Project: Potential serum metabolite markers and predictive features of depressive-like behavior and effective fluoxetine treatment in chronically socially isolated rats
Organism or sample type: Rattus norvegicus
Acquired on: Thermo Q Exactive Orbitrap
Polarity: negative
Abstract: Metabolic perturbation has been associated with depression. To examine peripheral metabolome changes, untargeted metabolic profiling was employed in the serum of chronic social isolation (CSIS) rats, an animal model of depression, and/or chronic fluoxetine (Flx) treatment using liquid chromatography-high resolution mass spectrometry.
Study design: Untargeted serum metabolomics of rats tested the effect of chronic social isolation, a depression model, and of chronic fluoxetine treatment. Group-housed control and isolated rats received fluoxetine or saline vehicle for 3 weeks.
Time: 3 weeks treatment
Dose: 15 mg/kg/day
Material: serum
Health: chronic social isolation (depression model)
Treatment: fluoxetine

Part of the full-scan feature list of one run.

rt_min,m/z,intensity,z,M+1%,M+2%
17.48,162.0206,7.6e3,-,-,-
17.53,151.0410,2.4e4,-,-,-
17.53,337.0126,1.3e4,-,-,-
17.53,77.0154,1.2e4,-,-,-
17.53,229.9373,9.2e3,-,-,-
17.53,94.0053,9.0e3,-,-,-
17.53,134.0372,6.6e3,-,-,-
17.53,272.0889,5.9e3,-,-,-
17.59,86.0002,1.5e5,-,-,-
17.59,224.9997,3.5e4,-,-,-
17.59,122.0341,1.2e4,-,-,-
17.59,293.0488,1.0e4,-,-,-
17.59,164.0476,7.0e3,-,-,-
17.64,215.0334,3.3e4,-,-,-
17.64,103.9531,9.9e3,-,-,-
17.64,306.9992,9.9e3,-,-,-
17.64,146.0259,9.3e3,-,-,-
17.70,161.0941,1.5e5,-,-,-
17.70,129.9375,1.1e4,-,-,-
17.70,180.9244,9.8e3,-,-,-
17.70,233.9303,8.0e3,-,-,-
17.70,118.0313,7.8e3,-,-,-
17.70,215.0103,7.8e3,-,-,-
17.75,89.0469,6.8e4,-,-,-
17.75,188.0571,7.8e3,-,-,-
17.81,68.9957,1.4e4,-,-,-
17.81,346.9680,9.1e3,-,-,-
17.86,116.9084,2.1e5,-,-,-
17.86,243.9680,2.3e4,-,-,-
17.86,292.9865,1.5e4,-,-,-
17.86,360.9740,1.1e4,-,-,-
17.86,247.8717,9.3e3,-,-,-
17.86,199.0271,6.7e3,-,-,-
17.86,156.0061,6.6e3,-,-,-
17.86,115.9221,6.2e3,-,-,-
17.92,258.9156,3.2e4,-,-,-
17.92,293.1352,2.6e4,-,-,-
17.92,324.9238,1.6e4,-,-,-
17.92,256.9366,1.4e4,-,-,-
17.92,191.0203,5.9e3,-,-,-
17.98,61.9882,5.0e5,-,-,-
17.98,89.0153,4.8e4,-,-,-
17.98,242.0520,3.2e4,-,-,-
17.98,129.0205,2.8e4,-,-,-
17.98,157.0879,1.1e4,-,-,-
17.98,186.9236,9.4e3,-,-,-
17.98,386.8408,8.1e3,-,-,-
17.98,119.0555,6.4e3,-,-,-
18.03,86.0002,1.4e5,-,-,-
18.03,94.9728,3.2e4,-,-,-
18.03,124.0163,8.7e3,-,-,-
18.03,164.0363,6.4e3,-,-,-
18.09,75.0089,3.8e5,-,-,-
18.09,89.0472,8.0e4,-,-,-
18.09,211.9140,4.0e4,-,-,-
18.09,213.9111,2.4e4,-,-,-
18.09,407.0756,1.6e4,-,-,-
18.09,342.9571,1.2e4,-,-,-
18.09,199.0231,7.1e3,-,-,-
18.09,186.8923,6.3e3,-,-,-
18.14,89.0227,3.1e5,-,-,-
18.14,89.0029,8.8e4,-,-,-
18.14,230.1261,8.7e4,-,-,-
18.14,187.1095,7.0e4,-,-,-
18.14,375.1384,6.2e4,-,-,-
18.14,203.9372,2.9e4,-,-,-
18.14,419.1648,1.6e4,-,-,-
18.14,443.1255,1.5e4,-,-,-
18.14,365.1095,1.1e4,-,-,-
18.14,487.1520,9.6e3,-,-,-
18.14,338.1975,7.9e3,-,-,-
18.14,148.9712,7.1e3,-,-,-
18.14,178.0448,6.6e3,-,-,-
18.25,164.8369,6.5e4,-,-,-
18.25,145.0518,4.7e4,-,-,-
18.25,148.9810,2.0e4,-,-,-
18.25,77.0156,1.5e4,-,-,-
18.25,103.9531,9.7e3,-,-,-
18.25,177.0129,9.6e3,-,-,-
18.25,141.0569,7.5e3,-,-,-
18.25,178.8440,6.1e3,-,-,-
18.31,75.0089,3.6e5,-,-,-
18.31,96.9704,5.6e4,-,-,-
18.31,129.0206,2.9e4,-,-,-
18.31,152.0363,9.2e3,-,-,-
18.31,173.0940,5.9e3,-,-,-
18.31,157.0375,5.8e3,-,-,-
18.36,323.1461,2.9e4,-,-,-
18.36,197.9638,2.7e4,-,-,-
18.36,274.1520,1.6e4,-,-,-
18.36,128.0543,9.2e3,-,-,-
18.36,190.9504,8.5e3,-,-,-
18.36,125.0368,8.3e3,-,-,-
18.36,263.0083,6.8e3,-,-,-
18.36,278.9809,5.8e3,-,-,-
18.42,116.9084,2.3e5,-,-,-
18.42,80.9172,9.2e3,-,-,-
18.42,405.0000,9.1e3,-,-,-
18.42,286.9696,8.6e3,-,-,-
18.42,394.8905,7.5e3,-,-,-
